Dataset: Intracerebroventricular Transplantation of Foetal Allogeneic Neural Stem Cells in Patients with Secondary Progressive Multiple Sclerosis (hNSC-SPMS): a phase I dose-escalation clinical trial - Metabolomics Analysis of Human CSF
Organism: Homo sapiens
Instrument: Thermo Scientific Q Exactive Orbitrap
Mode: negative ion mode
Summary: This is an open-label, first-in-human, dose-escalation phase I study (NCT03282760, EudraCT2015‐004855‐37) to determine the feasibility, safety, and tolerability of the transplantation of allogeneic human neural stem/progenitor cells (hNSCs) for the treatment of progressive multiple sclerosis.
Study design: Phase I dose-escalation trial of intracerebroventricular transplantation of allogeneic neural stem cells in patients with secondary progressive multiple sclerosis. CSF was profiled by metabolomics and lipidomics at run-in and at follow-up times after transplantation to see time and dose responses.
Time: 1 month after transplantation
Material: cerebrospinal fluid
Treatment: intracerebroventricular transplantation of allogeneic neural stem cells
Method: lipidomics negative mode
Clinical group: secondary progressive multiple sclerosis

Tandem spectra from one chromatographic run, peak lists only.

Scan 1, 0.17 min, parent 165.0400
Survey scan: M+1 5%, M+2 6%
**++++ (> 50 %)** 149.0085
**+++ (20–50 %)** 75.0073, 165.0397
**++ (5–20 %)** 93.0000
**+ (≤ 5 %)** 57.0330, 59.0123, 72.9918, 85.0281, 87.0071, 91.0206, 129.0181, 147.0287

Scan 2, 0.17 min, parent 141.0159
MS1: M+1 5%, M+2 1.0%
**++++ (> 50 %)** 59.0124

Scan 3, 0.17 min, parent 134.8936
**++++ (> 50 %)** 134.8935
**++ (5–20 %)** 75.0073
**+ (≤ 5 %)** 59.0124, 71.0124, 72.9917, 89.0229, 99.9244

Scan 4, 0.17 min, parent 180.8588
**++++ (> 50 %)** 180.8583
**+ (≤ 5 %)** 59.0124, 71.0125, 81.0446, 82.0159, 101.0228, 110.8945, 123.0552

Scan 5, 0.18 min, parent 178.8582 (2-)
**++++ (> 50 %)** 178.8576
**++ (5–20 %)** 59.0124, 71.0124, 87.0071
**+ (≤ 5 %)** 56.2621, 57.6562, 67.0284, 73.0280, 75.0073, 85.0283, 89.0232, 94.0283, 95.2895, 96.9207, 101.0230, 101.7203, 106.9187, 108.8989, 113.0228, 117.0180, 161.0448

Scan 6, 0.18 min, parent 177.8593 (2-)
**++++ (> 50 %)** 177.8591
**++ (5–20 %)** 120.0554
**+ (≤ 5 %)** 58.3154, 62.9217, 65.0129, 69.5606, 83.0237, 101.9123, 106.0398, 106.6939, 132.9702, 147.7261, 194.6841

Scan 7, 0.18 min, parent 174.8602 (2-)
**++++ (> 50 %)** 92.9266, 174.8601
**++ (5–20 %)** 116.9272
**+ (≤ 5 %)** 79.7187, 91.3573, 97.7797, 118.3179, 155.2498, 183.0029

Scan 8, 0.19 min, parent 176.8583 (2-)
**++++ (> 50 %)** 94.9237, 176.8581
**+ (≤ 5 %)** 172.0623

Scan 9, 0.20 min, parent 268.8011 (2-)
**++++ (> 50 %)** 92.9266, 94.9237
**++ (5–20 %)** 150.8856, 152.8828

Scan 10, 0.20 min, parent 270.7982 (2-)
**++++ (> 50 %)** 92.9266, 94.9237
**++ (5–20 %)** 96.9207, 152.8827, 154.8799

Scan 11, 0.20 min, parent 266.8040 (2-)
**++++ (> 50 %)** 92.9266
**++ (5–20 %)** 150.8856

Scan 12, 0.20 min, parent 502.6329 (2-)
**++++ (> 50 %)** 92.9266
**+++ (20–50 %)** 94.9237, 268.8010
**++ (5–20 %)** 116.9712, 150.8857, 152.8828, 208.8446, 210.8418, 266.8040, 270.7978
**+ (≤ 5 %)** 96.9206, 154.8798, 212.8395, 256.9359

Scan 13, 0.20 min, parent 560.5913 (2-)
**++++ (> 50 %)** 92.9266
**+++ (20–50 %)** 94.9236, 268.8011
**++ (5–20 %)** 116.9712, 150.8855, 152.8826, 208.8450, 210.8414, 232.8893, 266.8041, 270.7977
**+ (≤ 5 %)** 96.9211, 212.8387, 326.7595, 328.7559, 485.3310

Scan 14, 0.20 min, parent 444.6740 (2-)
**++++ (> 50 %)** 92.9266, 94.9236, 116.9711
**+++ (20–50 %)** 268.8007
**++ (5–20 %)** 141.0158, 150.8857, 152.8825, 154.8790, 210.8418, 212.8388, 270.7988
**+ (≤ 5 %)** 59.0124, 96.9211, 198.8920, 198.9753, 208.8441, 266.8038

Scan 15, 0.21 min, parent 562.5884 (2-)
**++++ (> 50 %)** 92.9266, 94.9237
**+++ (20–50 %)** 268.8011, 270.7980
**++ (5–20 %)** 96.9208, 116.9714, 150.8863, 152.8826, 154.8798, 208.8452, 210.8418, 212.8387, 234.8868, 258.8488, 266.8043, 272.7950, 328.7591
**+ (≤ 5 %)** 60.9623, 122.9787, 132.4479, 137.6717, 163.4978, 200.8883, 202.7832, 205.9810, 258.9309, 262.0576, 316.8077

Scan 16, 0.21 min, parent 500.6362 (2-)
**++++ (> 50 %)** 92.9266
**+++ (20–50 %)** 94.9236, 150.8858, 268.8019
**++ (5–20 %)** 152.8830, 208.8452, 210.8418, 266.8047
**+ (≤ 5 %)** 148.3928, 153.4254, 173.6036, 279.3093, 303.5688, 397.2599, 455.0648

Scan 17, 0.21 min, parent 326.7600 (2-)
**++++ (> 50 %)** 92.9266, 94.9237
**++ (5–20 %)** 150.8852, 152.8826, 210.8410
**+ (≤ 5 %)** 208.8448

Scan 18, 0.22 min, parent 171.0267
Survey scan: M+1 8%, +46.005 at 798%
**++++ (> 50 %)** 89.0230

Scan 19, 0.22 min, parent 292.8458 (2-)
**++++ (> 50 %)** 92.9266, 94.9237
**++ (5–20 %)** 152.8825
**+ (≤ 5 %)** 150.8858

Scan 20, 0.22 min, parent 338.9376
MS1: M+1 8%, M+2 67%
**++++ (> 50 %)** 92.9266
**+++ (20–50 %)** 116.9712

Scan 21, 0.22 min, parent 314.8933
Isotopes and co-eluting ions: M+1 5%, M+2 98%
**++++ (> 50 %)** 92.9266
**+ (≤ 5 %)** 116.9711, 150.8854

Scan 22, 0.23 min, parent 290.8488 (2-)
**++++ (> 50 %)** 92.9266
**++ (5–20 %)** 150.8856

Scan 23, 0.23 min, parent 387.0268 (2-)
**++++ (> 50 %)** 59.0124, 141.0158
**++ (5–20 %)** 92.9266, 94.9235, 116.9714
**+ (≤ 5 %)** 222.9355

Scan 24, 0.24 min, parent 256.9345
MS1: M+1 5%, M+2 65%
**++++ (> 50 %)** 92.9266
**++ (5–20 %)** 116.9712

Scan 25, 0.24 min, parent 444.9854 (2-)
**++++ (> 50 %)** 116.9712
**+++ (20–50 %)** 92.9266, 94.9237
**++ (5–20 %)** 59.0124, 141.0159, 152.8827, 198.8922, 210.8416
**+ (≤ 5 %)** 150.8857, 198.9752, 268.8008, 270.7983, 280.8945

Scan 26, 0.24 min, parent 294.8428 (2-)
**++++ (> 50 %)** 94.9237
**+++ (20–50 %)** 92.9266, 96.9208
**+ (≤ 5 %)** 87.0074, 126.9873, 152.8824, 154.8793, 208.9908, 213.0011

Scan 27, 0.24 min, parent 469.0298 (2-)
**++++ (> 50 %)** 141.0158
**+++ (20–50 %)** 59.0124
**++ (5–20 %)** 92.9267, 94.9238, 116.9713, 152.8829, 222.9368
**+ (≤ 5 %)** 59.0627, 108.1822, 150.5800, 150.8854, 153.1362, 165.0406, 210.8416, 223.0198, 227.9874, 268.8024, 270.7980, 304.9419, 448.5046

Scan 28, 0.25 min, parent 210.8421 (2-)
**++++ (> 50 %)** 92.9266, 94.9237

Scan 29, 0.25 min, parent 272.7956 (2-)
**++++ (> 50 %)** 92.9266, 94.9237, 96.9207
**++ (5–20 %)** 154.8798
**+ (≤ 5 %)** 150.8855, 152.8828, 168.9991

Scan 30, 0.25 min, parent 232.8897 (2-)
**++++ (> 50 %)** 92.9266

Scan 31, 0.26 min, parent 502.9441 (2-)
**++++ (> 50 %)** 92.9266
**+++ (20–50 %)** 94.9237, 116.9712
**++ (5–20 %)** 150.8855, 152.8829, 210.8420, 268.8005, 270.7979
**+ (≤ 5 %)** 96.9206, 198.8918, 208.8443, 212.8384, 256.8517, 266.8040, 518.5786

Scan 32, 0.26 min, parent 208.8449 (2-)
**++++ (> 50 %)** 92.9266

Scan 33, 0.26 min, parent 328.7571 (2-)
**++++ (> 50 %)** 92.9266, 94.9237
**++ (5–20 %)** 96.9208, 150.8857, 152.8826, 210.8421
**+ (≤ 5 %)** 59.0124, 141.0151, 154.8793, 158.9584, 166.9485, 212.8387, 268.8015, 270.7974

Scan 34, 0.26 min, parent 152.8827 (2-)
**++++ (> 50 %)** 92.9266, 94.9237

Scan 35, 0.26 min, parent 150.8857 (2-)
**++++ (> 50 %)** 92.9266

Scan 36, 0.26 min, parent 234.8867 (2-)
**++++ (> 50 %)** 92.9266, 94.9237
**+ (≤ 5 %)** 116.9714, 152.8830

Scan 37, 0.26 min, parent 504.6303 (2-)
**++++ (> 50 %)** 94.9237
**+++ (20–50 %)** 92.9266
**++ (5–20 %)** 96.9207, 116.9713, 118.9681, 150.8858, 152.8829, 154.8795, 200.8889, 210.8407, 212.8396, 258.8486, 268.8013, 270.7989
**+ (≤ 5 %)** 71.5571, 84.4334, 92.1600, 92.8230, 141.7082, 198.8919, 208.8447, 258.9311, 266.8052, 272.7962

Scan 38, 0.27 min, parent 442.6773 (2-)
**++++ (> 50 %)** 92.9266
**+++ (20–50 %)** 94.9237, 150.8855
**++ (5–20 %)** 152.8827, 208.8447, 210.8416, 266.8039, 268.8004
**+ (≤ 5 %)** 58.1291, 62.4069, 67.1153, 76.9271, 84.6068, 93.0304, 99.4960, 111.3325, 149.9875, 423.2587

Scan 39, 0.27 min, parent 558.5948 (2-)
**++++ (> 50 %)** 92.9266
**+++ (20–50 %)** 94.9237, 150.8857, 208.8448, 266.8037, 268.8011
**++ (5–20 %)** 62.8445, 70.0030, 81.9569, 87.7036, 105.4680, 144.5747, 152.8823, 159.6719, 210.8412, 221.8858

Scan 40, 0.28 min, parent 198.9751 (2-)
**++++ (> 50 %)** 116.9712
**++ (5–20 %)** 59.0123, 92.9267
**+ (≤ 5 %)** 117.0544

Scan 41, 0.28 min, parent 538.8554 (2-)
**++++ (> 50 %)** 92.9266, 94.9237
**+++ (20–50 %)** 152.8829, 210.8417
**++ (5–20 %)** 116.9713, 150.8848, 234.8867, 256.8501, 258.8475, 292.8466, 316.8066
**+ (≤ 5 %)** 50.0003, 51.6169, 56.1011, 74.0494, 88.3813, 99.5023, 117.4660, 149.4275, 172.4740, 198.8920, 239.6356, 241.1529, 251.6360

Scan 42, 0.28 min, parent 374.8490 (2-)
**++++ (> 50 %)** 92.9266, 94.9237
**+++ (20–50 %)** 210.8418
**++ (5–20 %)** 150.8857, 152.8830
**+ (≤ 5 %)** 50.8091, 73.1409, 80.6663, 92.1585, 97.2031, 121.1822, 160.1285, 280.6897, 295.9980, 377.7267

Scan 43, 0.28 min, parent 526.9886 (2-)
**++++ (> 50 %)** 116.9712
**++ (5–20 %)** 92.9266, 94.9237, 141.0159, 198.8916, 198.9756, 280.8959
**+ (≤ 5 %)** 59.0124, 111.7065, 150.8852, 154.0926, 210.8412, 222.9375, 240.5083, 280.9790, 379.0071

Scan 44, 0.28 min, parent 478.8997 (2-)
**++++ (> 50 %)** 92.9266
**++ (5–20 %)** 116.9709, 150.8854, 198.8920, 232.8893, 256.8518
**+ (≤ 5 %)** 94.9236, 174.9310

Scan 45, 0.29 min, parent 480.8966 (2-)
**++++ (> 50 %)** 92.9266, 94.9237
**++ (5–20 %)** 116.9712, 152.8827, 234.8875, 258.8488
**+ (≤ 5 %)** 50.0278, 51.4229, 53.3614, 54.8330, 59.7805, 72.4921, 118.9687, 142.4347, 176.9277, 180.8662, 183.6262, 198.8918, 212.6317

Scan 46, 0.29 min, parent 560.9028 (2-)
**++++ (> 50 %)** 92.9266
**++ (5–20 %)** 94.9237, 116.9710, 150.8855, 152.8829, 198.8919, 232.8892, 256.8512, 268.8009
**+ (≤ 5 %)** 87.9458, 97.6184, 174.9303, 208.8453, 210.8422, 266.8042, 270.7985, 305.3729, 314.8097

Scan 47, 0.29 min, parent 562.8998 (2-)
**++++ (> 50 %)** 92.9266, 94.9237
**++ (5–20 %)** 116.9712, 118.9685, 152.8827, 198.8921, 200.8890, 234.8866, 256.8485, 258.8476, 268.8012, 270.7982, 316.8062
**+ (≤ 5 %)** 51.5533, 52.1000, 62.4434, 71.1587, 96.9210, 154.8792, 210.8416, 220.4814, 280.1139, 363.1399, 407.2635, 483.3372

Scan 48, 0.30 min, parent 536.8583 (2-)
**++++ (> 50 %)** 92.9266
**++ (5–20 %)** 94.9238, 150.8856, 208.8455, 232.8897, 256.8516, 290.8481
**+ (≤ 5 %)** 59.7354, 64.9116, 66.3603, 90.4857, 97.9984, 116.9715, 141.0160, 174.9303, 198.8928, 222.8983, 314.8110, 357.8243

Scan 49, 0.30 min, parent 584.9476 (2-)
**++++ (> 50 %)** 92.9266, 116.9712
**++ (5–20 %)** 94.9238, 174.9300, 198.8926, 256.8516, 256.9342, 280.8957
**+ (≤ 5 %)** 52.6179, 55.3673, 63.7061, 72.8746, 91.7346, 92.1526, 93.1233, 141.0156, 157.6465, 164.9780, 181.6792, 198.9747, 259.9110, 376.4410, 515.0154

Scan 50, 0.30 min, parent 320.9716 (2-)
**++++ (> 50 %)** 116.9712
**++ (5–20 %)** 59.0125, 92.9265, 96.9207, 141.0158
**+ (≤ 5 %)** 74.9605, 94.9238

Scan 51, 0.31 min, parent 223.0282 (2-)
**++++ (> 50 %)** 59.0124
**+++ (20–50 %)** 141.0158
**++ (5–20 %)** 223.0280
